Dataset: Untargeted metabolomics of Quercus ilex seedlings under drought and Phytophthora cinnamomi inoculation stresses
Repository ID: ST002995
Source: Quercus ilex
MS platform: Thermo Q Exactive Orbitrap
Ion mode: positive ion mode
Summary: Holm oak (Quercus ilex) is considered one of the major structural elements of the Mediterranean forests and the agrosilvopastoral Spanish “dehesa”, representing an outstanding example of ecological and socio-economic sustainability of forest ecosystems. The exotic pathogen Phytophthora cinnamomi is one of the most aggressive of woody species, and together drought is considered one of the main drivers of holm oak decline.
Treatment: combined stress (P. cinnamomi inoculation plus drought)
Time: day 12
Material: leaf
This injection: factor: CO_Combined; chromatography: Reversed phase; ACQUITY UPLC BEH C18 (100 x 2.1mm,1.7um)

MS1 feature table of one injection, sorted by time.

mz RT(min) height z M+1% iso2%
508.5807 10.99 1.6e6 1 34 -
467.2432 11.00 3.2e6 1 34 12
306.2763 11.01 9.9e6 1 21 -
284.2944 11.01 4.6e6 1 20 -
463.3539 11.03 2.7e6 1 33 -
353.2357 11.03 2.0e6 1 19 -
321.2095 11.03 1.9e6 1 22 -
425.3771 11.03 2.1e6 1 21 -
367.2151 11.03 2.0e6 1 23 -
391.2837 11.04 1.2e7 1 29 -
332.2919 11.04 9.7e6 1 22 -
429.2394 11.04 5.1e6 1 23 -
310.3100 11.04 3.3e6 1 23 -
450.3571 11.04 2.3e6 1 29 -
803.5423 11.04 1.6e6 1 63 -
423.3614 11.05 1.3e6 1 35 -
371.3150 11.06 2.3e6 1 23 -
381.2968 11.08 1.1e7 1 24 -
536.6120 11.10 1.6e6 1 48 -
481.2834 11.11 3.2e6 1 29 -
463.3537 11.11 1.6e6 1 31 -
116.9816 11.13 1.3e6 - - -
149.0181 11.14 1.3e6 - - -
149.0069 11.17 1.4e6 - - -
679.5473 11.18 5.0e6 1 47 10
116.9818 11.21 1.2e6 - - -
116.9816 11.26 1.5e6 - - -
149.0057 11.28 1.5e6 - - -
355.2515 11.28 1.9e6 - - -
419.3148 11.29 3.8e6 1 25 -
457.2707 11.29 2.5e6 1 31 -
116.9815 11.31 1.4e6 - - -
116.9900 11.32 1.3e6 - - -
360.3231 11.32 1.2e7 1 25 -
338.3412 11.32 3.5e6 1 20 -
217.0679 11.33 1.4e6 - - -
116.9822 11.35 1.4e6 - - -
162.9913 11.36 2.2e6 - - -
149.0061 11.36 1.5e6 - - -
455.3124 11.37 2.8e6 1 35 -
162.9913 11.44 2.2e6 - - -
75.0439 11.49 1.2e7 - - -
449.3596 11.50 1.2e6 1 31 -
116.9815 11.51 1.6e6 - - -
149.0061 11.51 1.5e6 - - -
162.9913 11.51 2.2e6 - - -
116.9900 11.52 1.3e6 - - -
603.5427 11.52 2.1e6 1 41 -
469.3281 11.54 1.0e7 1 29 5
447.3450 11.55 1.7e6 1 30 -
149.0181 11.56 1.6e6 - - -
116.9821 11.56 1.3e6 - - -
362.3387 11.58 1.4e6 - - -
116.9822 11.60 1.8e6 - - -
441.3331 11.60 3.7e6 1 28 -
162.9913 11.60 2.3e6 - - -
116.9900 11.64 1.3e6 - - -
116.9817 11.70 1.4e6 - - -
116.9816 11.72 1.6e6 - - -
376.3544 11.73 1.5e6 1 21 -
149.0057 11.78 1.6e6 - - -
116.9817 11.78 1.5e6 - - -
631.5739 11.79 9.0e6 1 47 11
149.0063 11.80 1.6e6 - - -
498.9004 11.80 1.3e6 - - -
116.9819 11.82 1.4e6 - - -
116.9821 11.86 1.8e6 - - -
149.0181 11.86 1.7e6 - - -
116.9900 11.86 1.5e6 - - -
116.9816 11.89 1.3e6 - - -
162.9913 11.90 2.4e6 - - -
149.0065 11.90 1.6e6 - - -
116.9816 11.90 1.4e6 - - -
149.0181 11.95 1.6e6 - - -
116.9901 11.95 1.4e6 - - -
149.0057 11.98 1.6e6 - - -
116.9817 11.98 1.6e6 - - -
215.0522 11.99 3.8e6 - - -
961.8027 12.01 4.8e6 1 75 26
569.3804 12.02 6.0e6 1 34 6
116.9817 12.04 1.4e6 - - -
685.4347 12.05 8.7e6 1 47 13
492.4404 12.05 4.1e6 1 33 -
722.5262 12.05 3.0e6 1 43 -
663.4525 12.05 2.2e6 1 52 -
475.4139 12.05 1.5e6 - - -
701.4084 12.05 1.3e6 1 59 -
560.8708 12.07 1.2e6 - - -
929.8244 12.09 3.2e6 1 63 23
149.0182 12.09 1.8e6 - - -
116.9901 12.09 1.5e6 - - -
116.9901 12.11 1.5e6 - - -
356.9089 12.12 3.8e6 - - -
362.9257 12.12 2.8e6 - - -
116.9818 12.12 1.6e6 - - -
424.8961 12.20 2.6e6 - - -
149.0061 12.22 1.7e6 - - -
116.9900 12.24 1.5e6 - - -
220.9342 12.29 1.1e7 - - -
116.9818 12.29 1.6e6 - - -
